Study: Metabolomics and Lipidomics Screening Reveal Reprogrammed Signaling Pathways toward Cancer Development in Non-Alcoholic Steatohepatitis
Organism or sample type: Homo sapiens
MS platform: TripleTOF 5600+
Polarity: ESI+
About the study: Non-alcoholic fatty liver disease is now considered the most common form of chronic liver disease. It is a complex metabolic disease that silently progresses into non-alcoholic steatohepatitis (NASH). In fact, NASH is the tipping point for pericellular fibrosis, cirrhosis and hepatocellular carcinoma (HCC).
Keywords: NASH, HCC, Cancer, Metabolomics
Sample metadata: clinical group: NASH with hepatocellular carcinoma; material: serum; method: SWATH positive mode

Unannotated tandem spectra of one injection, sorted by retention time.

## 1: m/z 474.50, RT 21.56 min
405.368:69 415.353:65 431.353:89 433.363:65 447.348:74 449.362:100 459.303:69 463.344:89 465.360:80 467.369:80

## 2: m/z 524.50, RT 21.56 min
499.376:50 501.390:100 503.404:58 505.327:86 507.341:59 513.353:47 515.367:50 517.384:66 519.403:74 521.416:43

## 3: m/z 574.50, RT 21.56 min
279.233:35 551.376:38 555.350:54 557.368:90 558.372:40 559.393:100 559.463:31 560.399:43 561.409:55 563.424:30

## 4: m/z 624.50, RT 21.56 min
601.391:91 603.414:99 605.431:83 607.443:71 615.443:67 617.391:74 618.400:60 619.408:100 620.416:64 621.417:71

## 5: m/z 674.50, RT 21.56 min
184.073:100 323.185:40 489.249:34 527.301:37 545.313:69 546.316:29 601.376:35 657.433:41 661.530:40 663.430:34

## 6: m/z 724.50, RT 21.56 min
184.071:87 185.075:12 680.440:16 701.555:100 702.560:55 703.564:24 705.460:9 713.496:8 715.496:10 719.562:9

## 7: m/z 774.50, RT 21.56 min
184.072:33 185.075:6 737.447:7 756.543:7 757.565:7 758.566:100 759.570:66 760.576:23 761.578:8 772.578:11

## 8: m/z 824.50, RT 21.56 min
184.074:44 804.548:35 805.553:23 806.570:95 807.573:51 808.585:55 809.596:29 820.532:100 821.529:51 822.537:37

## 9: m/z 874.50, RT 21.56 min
575.505:67 599.501:100 600.499:39 601.515:42 603.533:45 852.554:37 857.511:52 858.529:47 859.525:47 874.489:46

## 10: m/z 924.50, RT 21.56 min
625.515:48 901.521:71 902.519:73 907.533:63 910.574:100 911.454:77 911.584:65 914.577:54 919.491:61 921.488:55

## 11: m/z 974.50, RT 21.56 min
529.320:32 951.593:51 954.638:100 955.628:48 957.598:72 958.193:33 958.660:37 959.587:61 963.497:43 964.608:35

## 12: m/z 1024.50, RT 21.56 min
529.321:37 555.348:33 559.398:37 569.303:40 595.314:35 1001.627:54 1013.644:37 1019.586:100 1020.614:36 1022.733:45

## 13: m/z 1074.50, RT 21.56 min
543.276:26 1054.605:27 1055.692:30 1061.655:27 1063.615:100 1064.652:33 1065.625:30 1067.639:27 1068.640:26 1069.644:28

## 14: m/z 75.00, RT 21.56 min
53.001:13 53.038:8 55.054:5 59.048:100 60.043:8 60.080:4 61.029:18 69.043:19 70.062:7 72.079:4

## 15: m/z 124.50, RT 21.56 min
58.067:52 59.048:80 59.072:23 65.040:42 72.080:31 77.038:27 91.054:24 108.079:31 118.085:100 121.029:32

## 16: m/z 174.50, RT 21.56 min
57.070:11 91.055:10 102.091:10 149.022:27 158.091:9 158.153:100 159.154:11 163.038:15 163.127:10 165.089:10

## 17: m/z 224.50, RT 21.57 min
67.053:31 79.053:29 95.084:26 119.085:36 149.023:100 159.066:33 205.158:96 219.176:26 220.184:29 221.153:26

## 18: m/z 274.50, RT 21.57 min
57.071:5 67.055:5 81.071:7 95.087:6 149.025:100 150.029:14 205.087:6 256.302:4 263.240:4 270.281:4

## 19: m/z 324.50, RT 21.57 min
95.084:15 239.238:29 279.232:14 291.233:27 304.301:24 305.244:28 312.363:63 313.275:100 313.368:18 314.278:19

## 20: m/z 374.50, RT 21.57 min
149.022:100 195.122:40 333.288:28 335.290:27 338.339:79 359.292:34 361.303:31 363.311:37 365.179:52 371.309:34

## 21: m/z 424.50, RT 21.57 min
385.308:42 387.325:36 389.327:28 401.330:33 403.329:52 405.345:53 413.338:27 415.334:100 417.320:30 421.342:61

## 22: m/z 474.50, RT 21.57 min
405.375:72 413.345:75 415.355:85 431.355:93 433.367:85 447.351:81 449.363:100 463.346:91 465.367:84 467.372:85

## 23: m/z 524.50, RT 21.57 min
499.378:46 501.395:100 502.397:41 503.408:65 505.333:72 507.348:60 513.358:42 517.390:63 519.405:77 521.417:43

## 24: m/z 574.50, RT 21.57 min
279.234:39 519.409:29 551.372:40 552.396:35 555.347:53 557.369:94 558.377:33 559.394:100 560.400:40 561.412:63

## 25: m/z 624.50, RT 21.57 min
601.390:86 603.414:87 605.430:60 607.442:67 610.187:58 613.329:63 615.442:59 617.427:84 619.407:100 621.413:70

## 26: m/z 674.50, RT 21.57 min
184.073:100 323.184:38 433.184:32 489.247:36 527.297:46 545.309:80 601.376:40 657.431:39 661.526:33 663.435:33

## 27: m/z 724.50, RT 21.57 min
184.073:93 185.076:10 680.438:15 701.559:100 702.565:55 703.569:24 704.573:11 705.475:7 715.507:12 719.564:12

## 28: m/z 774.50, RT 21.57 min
184.074:34 185.078:6 737.454:6 756.554:6 757.575:7 758.572:100 759.575:61 760.581:24 761.582:7 772.579:9

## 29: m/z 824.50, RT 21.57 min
184.075:37 804.555:36 805.555:24 806.574:75 807.578:44 808.590:52 809.591:29 820.530:100 821.535:55 822.540:31

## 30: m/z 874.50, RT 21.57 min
575.501:90 599.503:100 852.518:49 853.533:59 857.510:77 858.526:59 859.546:64 866.555:50 870.549:57 874.489:80

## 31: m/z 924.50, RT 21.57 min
627.529:44 901.523:97 902.516:49 903.515:58 905.516:48 910.601:100 911.455:89 911.608:47 912.449:45 921.498:62

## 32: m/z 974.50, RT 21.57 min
529.329:31 951.598:31 952.575:34 954.636:100 955.632:48 956.620:41 957.584:53 958.641:38 959.608:41 963.471:50

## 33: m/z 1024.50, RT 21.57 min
571.361:34 796.524:32 1000.669:35 1003.667:33 1006.676:40 1007.590:35 1019.600:100 1020.603:74 1021.594:40 1022.639:43

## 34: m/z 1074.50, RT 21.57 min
575.375:46 1052.582:52 1055.573:55 1057.706:63 1060.694:49 1063.627:100 1064.602:48 1065.637:83 1067.658:65 1070.683:44

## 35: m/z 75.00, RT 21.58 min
51.024:7 52.030:6 53.002:14 53.038:7 58.062:4 59.048:100 60.049:7 61.034:9 69.043:13 72.078:9

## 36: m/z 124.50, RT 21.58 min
58.064:61 59.048:94 65.038:54 72.079:21 73.063:25 77.037:24 106.064:20 118.086:100 121.027:32 122.095:33

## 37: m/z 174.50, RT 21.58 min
57.071:10 73.066:13 102.092:17 121.085:11 149.024:36 152.140:15 156.082:13 158.100:12 158.155:100 159.158:14

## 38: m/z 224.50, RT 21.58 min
107.084:29 119.087:26 149.024:98 159.065:30 205.159:100 206.165:29 215.157:25 217.108:37 220.182:42 221.154:27

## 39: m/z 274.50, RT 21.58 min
57.071:4 67.055:4 81.070:5 95.086:5 121.029:4 149.025:100 150.028:16 205.088:8 256.299:5 270.285:5

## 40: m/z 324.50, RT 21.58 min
71.085:14 239.236:21 291.232:33 304.297:23 305.245:32 312.363:71 313.273:100 313.361:20 314.275:21 319.269:16

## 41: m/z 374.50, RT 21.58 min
149.022:100 167.032:23 195.120:24 338.336:34 345.272:17 355.068:20 357.281:19 359.292:26 363.310:24 365.181:23

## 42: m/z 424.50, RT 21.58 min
385.312:62 387.326:55 389.333:46 391.322:38 403.322:85 405.345:81 413.340:44 415.337:100 419.326:38 421.341:78

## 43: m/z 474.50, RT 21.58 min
223.171:75 405.372:63 415.355:79 431.354:84 433.368:92 447.349:81 449.365:100 463.347:75 465.366:80 467.373:76

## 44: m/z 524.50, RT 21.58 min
501.394:100 502.399:39 503.409:58 505.332:74 507.347:60 513.357:39 515.374:44 517.389:66 519.405:72 521.421:46

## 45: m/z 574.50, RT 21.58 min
279.232:29 551.371:47 552.395:36 553.395:31 555.349:43 557.365:80 558.371:33 559.391:100 560.398:41 561.410:59

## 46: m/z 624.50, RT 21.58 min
601.387:72 603.414:67 605.429:78 610.184:48 611.368:50 615.442:59 617.420:86 618.405:49 619.407:100 621.414:76

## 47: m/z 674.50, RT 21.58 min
184.074:100 323.189:41 489.250:39 527.303:43 545.311:82 546.316:31 601.375:42 657.432:35 661.525:34 663.432:33

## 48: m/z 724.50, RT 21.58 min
184.074:98 185.078:13 680.438:10 701.562:100 702.564:55 703.574:24 704.576:9 713.483:9 715.523:12 719.563:12

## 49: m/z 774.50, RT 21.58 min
184.074:33 185.077:6 737.454:9 756.554:7 758.571:100 759.574:59 760.580:22 761.581:6 767.558:5 772.574:10

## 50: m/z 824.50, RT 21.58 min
184.072:35 804.549:30 805.546:22 806.567:76 807.573:41 808.581:55 809.585:32 820.524:100 821.526:55 822.532:39

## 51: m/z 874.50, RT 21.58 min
575.503:82 576.506:34 599.500:100 603.532:47 852.508:50 853.533:36 857.502:41 858.534:47 859.535:52 874.506:36

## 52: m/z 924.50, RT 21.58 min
625.512:42 901.521:69 902.535:44 907.539:54 910.580:100 911.449:47 911.615:50 912.444:34 913.459:37 921.503:38

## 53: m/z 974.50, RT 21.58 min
953.586:30 954.630:100 955.647:84 956.662:39 958.608:27 958.687:25 961.474:30 963.463:42 967.674:29 969.505:25

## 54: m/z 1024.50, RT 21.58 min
563.248:40 575.361:38 577.366:43 1006.699:37 1010.599:36 1015.636:42 1019.592:100 1020.608:86 1022.612:43 1022.691:36

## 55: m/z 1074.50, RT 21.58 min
575.378:60 1051.615:50 1053.616:52 1057.653:53 1063.619:65 1064.622:84 1065.628:70 1066.731:66 1067.638:100 1068.662:69

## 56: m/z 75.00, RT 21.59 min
53.002:19 53.037:8 56.048:7 59.049:100 60.047:10 61.029:8 68.047:5 69.043:17 70.064:6 73.064:6

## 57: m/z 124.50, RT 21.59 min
58.066:65 59.049:79 65.039:56 72.080:22 73.065:22 107.068:23 114.090:30 118.085:100 121.029:32 122.097:30

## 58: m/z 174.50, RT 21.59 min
91.055:12 93.070:16 102.092:15 135.045:15 135.103:19 149.025:29 149.120:13 158.098:12 158.155:100 170.095:13

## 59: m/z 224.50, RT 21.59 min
81.069:24 93.067:28 133.099:25 149.023:92 159.063:23 163.147:29 205.159:100 219.173:29 220.181:52 221.152:33

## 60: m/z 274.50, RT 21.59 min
57.070:3 67.054:4 81.070:4 95.085:4 149.023:100 150.026:13 205.085:8 251.202:3 256.298:4 270.280:5

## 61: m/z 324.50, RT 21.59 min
151.095:36 249.183:24 291.232:31 304.300:25 305.244:36 309.260:27 311.267:26 312.359:100 313.272:73 313.365:28

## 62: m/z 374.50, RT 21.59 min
133.096:33 149.024:100 195.122:30 338.341:73 355.091:29 359.292:38 361.308:31 365.188:51 366.300:36 371.283:36

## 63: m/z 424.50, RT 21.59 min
385.312:55 387.325:53 389.340:43 401.342:47 403.325:84 405.344:81 413.340:49 415.344:100 417.322:44 421.344:89

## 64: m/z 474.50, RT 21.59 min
223.170:70 389.343:69 415.357:75 431.353:94 433.368:88 447.349:76 449.364:100 463.349:86 465.365:81 467.373:72

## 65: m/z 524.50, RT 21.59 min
501.392:100 502.396:41 503.409:52 505.327:79 507.340:65 513.353:43 515.370:47 517.387:56 519.400:75 521.418:49

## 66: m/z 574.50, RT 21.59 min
279.231:32 519.404:28 551.369:48 552.396:35 555.344:41 557.366:72 558.370:28 559.389:100 560.394:34 561.406:61

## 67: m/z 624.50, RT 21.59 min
601.389:71 603.411:68 605.433:71 607.452:51 610.186:49 613.329:53 615.440:57 617.381:54 619.418:100 621.415:68

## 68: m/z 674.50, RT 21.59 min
184.075:100 323.188:39 489.252:36 527.302:38 545.315:71 546.319:31 601.377:35 657.431:45 661.528:33 663.435:43

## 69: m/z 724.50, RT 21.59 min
184.074:89 185.077:12 680.442:12 701.561:100 702.565:53 703.566:28 704.563:8 715.503:11 716.512:8 719.574:10

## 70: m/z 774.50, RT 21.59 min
184.073:34 185.078:7 737.454:11 756.544:7 758.566:100 759.572:65 760.573:26 761.587:9 767.564:7 772.577:8

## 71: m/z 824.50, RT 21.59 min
184.073:44 804.553:36 805.549:29 806.571:94 807.568:53 808.580:74 809.591:37 820.528:100 821.528:55 822.531:35

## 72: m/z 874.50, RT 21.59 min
575.495:65 599.498:100 852.518:39 853.519:38 854.510:59 855.524:45 857.511:58 858.524:43 859.517:63 870.528:40

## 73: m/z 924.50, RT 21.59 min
901.521:75 903.536:37 905.543:54 909.547:43 910.601:100 911.443:96 911.600:56 912.475:36 913.475:47 919.474:42

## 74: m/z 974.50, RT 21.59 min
531.328:33 551.306:35 950.604:34 954.638:100 955.641:44 957.645:48 958.657:72 963.489:46 966.648:34 967.086:32

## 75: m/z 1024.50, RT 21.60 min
559.391:53 567.280:41 575.367:48 595.316:46 1001.631:41 1002.675:42 1015.731:42 1019.605:100 1020.594:92 1021.655:42

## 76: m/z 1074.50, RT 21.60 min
559.396:36 620.363:30 1051.589:55 1055.602:43 1061.594:32 1063.611:34 1064.643:92 1065.739:31 1067.638:100 1068.656:49

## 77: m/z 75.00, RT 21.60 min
51.021:5 53.001:15 53.038:8 59.049:100 60.049:9 61.028:11 61.040:5 65.037:4 69.043:20 70.065:4

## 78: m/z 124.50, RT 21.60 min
55.054:24 58.066:66 59.049:71 65.040:47 72.081:25 73.066:31 93.059:26 108.080:26 118.087:100 121.029:33

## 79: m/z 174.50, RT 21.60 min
57.069:12 79.054:16 102.089:13 149.024:27 158.095:20 158.155:100 159.158:12 161.093:14 163.128:12 172.105:16

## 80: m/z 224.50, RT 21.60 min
81.069:25 91.052:27 93.067:31 145.099:27 149.023:96 177.128:22 203.143:24 205.159:100 219.175:47 220.185:35

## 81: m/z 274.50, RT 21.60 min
57.069:4 67.053:3 81.068:4 95.084:4 121.028:4 149.021:100 150.025:12 205.082:7 256.296:7 270.279:6

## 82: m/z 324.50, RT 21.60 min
151.098:16 249.184:18 279.236:19 291.231:33 304.301:21 305.250:24 311.257:19 312.363:100 313.274:70 314.280:18

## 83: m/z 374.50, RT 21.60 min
133.088:23 149.024:100 195.124:32 338.343:32 345.275:23 355.070:31 355.266:26 359.300:28 363.315:46 365.187:30

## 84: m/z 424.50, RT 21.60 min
385.310:57 387.323:60 389.334:45 401.336:50 403.323:82 405.343:88 411.323:49 415.343:100 417.338:55 421.337:97

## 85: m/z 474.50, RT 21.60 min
223.168:78 415.350:72 431.351:86 433.364:77 445.331:73 447.348:74 449.361:100 463.347:78 465.364:74 467.371:79

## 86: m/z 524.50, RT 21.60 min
501.393:100 502.399:39 503.408:67 505.330:75 507.347:58 513.357:39 515.376:45 517.389:50 519.405:77 521.419:50

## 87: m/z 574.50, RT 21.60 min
279.232:28 551.372:44 552.394:37 555.348:35 557.366:67 558.373:33 559.392:100 560.400:29 561.411:44 562.415:25

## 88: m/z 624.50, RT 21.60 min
601.396:84 603.407:100 605.434:96 611.384:59 613.329:63 614.406:65 615.442:87 618.441:61 619.415:100 621.411:94

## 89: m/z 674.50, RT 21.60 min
184.074:100 323.185:32 489.251:31 527.302:40 545.312:62 601.377:33 651.451:35 657.436:31 661.523:33 663.434:35

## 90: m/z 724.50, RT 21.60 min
184.073:90 185.076:11 680.440:13 701.556:100 702.559:60 703.566:29 704.570:12 705.475:9 715.509:14 719.556:13

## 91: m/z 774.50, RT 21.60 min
184.072:34 737.450:12 756.547:7 757.555:7 758.565:100 759.569:65 760.574:26 761.571:9 770.527:7 772.571:10

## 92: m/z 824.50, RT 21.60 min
184.074:39 804.553:38 806.575:84 807.574:47 808.585:59 809.583:34 814.562:27 820.529:100 821.532:56 822.539:40

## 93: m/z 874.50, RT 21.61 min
575.504:73 599.502:100 600.507:61 852.541:88 853.517:70 854.518:86 857.518:78 859.529:66 866.588:58 874.502:90

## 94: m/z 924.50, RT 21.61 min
625.519:65 627.526:75 901.518:82 902.540:56 909.528:45 910.598:100 911.458:44 911.604:73 913.599:39 921.490:47

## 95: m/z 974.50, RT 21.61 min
545.289:31 954.620:100 955.621:81 957.665:33 958.660:30 959.655:37 961.470:44 963.478:50 964.499:37 965.495:39

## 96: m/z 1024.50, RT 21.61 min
1002.677:50 1003.679:33 1005.620:44 1007.619:56 1011.526:37 1014.684:33 1019.586:100 1020.600:52 1021.610:33 1022.759:45

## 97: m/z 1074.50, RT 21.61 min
597.349:38 1057.634:49 1063.644:100 1064.629:59 1065.625:39 1067.621:40 1067.697:48 1068.628:48 1068.691:53 1070.685:43

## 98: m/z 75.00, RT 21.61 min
53.003:10 53.037:6 55.054:5 58.067:4 59.049:100 60.051:12 61.030:8 69.044:15 70.066:5 72.080:4

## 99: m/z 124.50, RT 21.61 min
58.066:35 59.050:62 59.073:22 65.038:33 72.080:25 73.065:33 93.057:22 109.011:22 118.086:100 122.097:25

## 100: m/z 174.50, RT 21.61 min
55.052:11 102.089:15 135.113:14 149.021:31 149.120:11 157.083:11 158.096:14 158.153:100 159.155:11 163.119:12
